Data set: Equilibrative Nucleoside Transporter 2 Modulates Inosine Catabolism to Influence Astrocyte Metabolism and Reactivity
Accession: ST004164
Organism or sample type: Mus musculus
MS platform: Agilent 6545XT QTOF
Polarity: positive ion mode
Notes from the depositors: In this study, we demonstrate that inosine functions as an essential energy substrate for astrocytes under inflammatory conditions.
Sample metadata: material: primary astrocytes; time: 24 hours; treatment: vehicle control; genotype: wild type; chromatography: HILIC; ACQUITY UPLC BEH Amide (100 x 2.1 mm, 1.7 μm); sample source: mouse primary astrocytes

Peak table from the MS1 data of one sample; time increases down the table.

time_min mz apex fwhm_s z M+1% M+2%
11.97 181.123 3.0e2 5 - - -
11.98 109.076 5.7e2 259 - - -
11.98 320.873 3.7e2 69 - - -
11.98 132.076 2.4e2 4 - - -
11.99 759.219 3.7e2 12 - - -
11.99 438.099 3.5e2 23 - - -
11.99 82.065 3.3e2 18 - - -
11.99 55.054 3.2e2 3 - - -
12.01 152.070 3.3e2 6 - - -
12.02 83.050 3.6e2 7 - - -
12.03 142.122 3.2e2 5 - - -
12.05 124.085 3.4e2 5 - - -
12.06 304.898 7.7e2 96 - - -
12.08 122.096 3.7e2 3 - - -
12.08 85.084 3.3e2 12 - - -
12.08 157.169 3.1e2 11 - - -
12.09 449.358 3.5e2 9 - - -
12.10 129.102 4.9e2 11 - - -
12.12 111.044 4.2e2 6 - - -
12.12 85.065 3.3e2 12 - - -
12.12 125.095 3.1e2 4 - - -
12.12 112.076 2.9e2 5 - - -
12.15 124.076 3.7e2 3 - - -
12.15 55.054 3.6e2 14 - - -
12.15 203.222 3.2e2 9 - - -
12.16 110.096 2.8e2 6 - - -
12.17 152.070 2.9e2 6 - - -
12.17 463.316 2.8e2 5 - - -
12.18 113.045 3.3e2 6 - - -
12.19 128.070 3.6e2 5 - - -
12.20 393.286 3.3e2 5 - - -
12.22 115.076 7.0e2 104 - - -
12.22 202.105 5.2e2 102 - - -
12.23 449.358 3.9e2 72 - - -
12.23 111.044 2.7e2 3 - - -
12.24 122.096 3.6e2 6 - - -
12.29 96.080 3.2e2 4 - - -
12.31 113.045 3.5e2 18 - - -
12.32 77.038 6.5e2 80 - - -
12.32 250.986 5.0e2 120 - - -
12.36 157.169 4.1e2 15 - - -
12.36 265.002 3.2e2 3 - - -
12.37 108.044 5.1e2 96 - - -
12.37 157.086 3.8e2 22 - - -
12.38 117.110 3.0e2 2 - - -
12.40 211.133 3.6e2 5 - - -
12.41 109.064 5.0e2 20 - - -
12.42 122.096 4.0e2 27 - - -
12.44 97.065 1.4e3 170 - - -
12.44 55.054 3.6e2 32 - - -
12.46 223.976 1.4e3 108 - - -
12.46 195.138 5.0e2 136 - - -
12.46 181.123 3.7e2 42 - - -
12.46 193.121 2.7e2 5 - - -
12.47 111.044 4.7e2 50 - - -
12.47 153.138 3.9e2 12 - - -
12.47 129.102 4.0e2 42 - - -
12.47 329.156 3.2e2 20 - - -
12.48 141.091 4.4e2 80 - - -
12.49 123.116 4.5e2 67 - - -
12.52 112.095 3.5e2 12 - - -
12.52 211.133 3.0e2 2 - - -
12.52 139.050 6.4e2 166 - - -
12.54 109.101 6.1e2 161 - - -
12.54 391.283 4.6e2 126 - - -
12.54 437.301 3.3e2 12 - - -
12.54 96.080 3.3e2 5 - - -
12.55 128.070 2.7e2 3 - - -
12.56 83.050 3.4e2 4 - - -
12.57 124.076 4.5e2 9 - - -
12.57 167.107 8.9e2 108 - - -
12.57 155.069 4.3e2 116 - - -
12.57 85.065 3.7e2 23 - - -
12.58 139.075 6.2e2 106 - - -
12.60 425.361 3.7e2 27 - - -
12.60 165.090 2.7e2 5 - - -
12.61 99.044 7.4e2 98 - - -
12.61 132.076 3.1e2 7 - - -
12.62 193.121 3.8e2 6 - - -
12.62 619.179 2.4e2 6 - - -
12.64 155.107 3.7e2 24 - - -
12.64 345.129 3.5e2 24 - - -
12.65 196.169 1.4e3 92 - - -
12.66 251.126 2.4e2 4 - - -
12.67 127.112 3.1e2 5 - - -
12.68 157.086 3.9e2 7 - - -
12.69 123.081 1.4e3 152 - - -
12.71 251.981 6.6e2 79 - - -
12.72 421.328 6.5e2 139 - - -
12.72 112.095 3.5e2 13 - - -
12.72 213.992 2.9e2 8 - - -
12.72 153.091 5.0e2 130 - - -
12.72 125.096 3.4e2 10 - - -
12.73 179.106 3.3e2 6 - - -
12.73 157.169 3.3e2 9 - - -
12.74 95.049 2.5e2 5 - - -
12.75 113.060 7.3e2 119 - - -
12.76 156.138 8.7e2 65 - - -
12.76 101.060 7.1e2 130 - - -
12.76 288.288 3.8e2 30 - - -
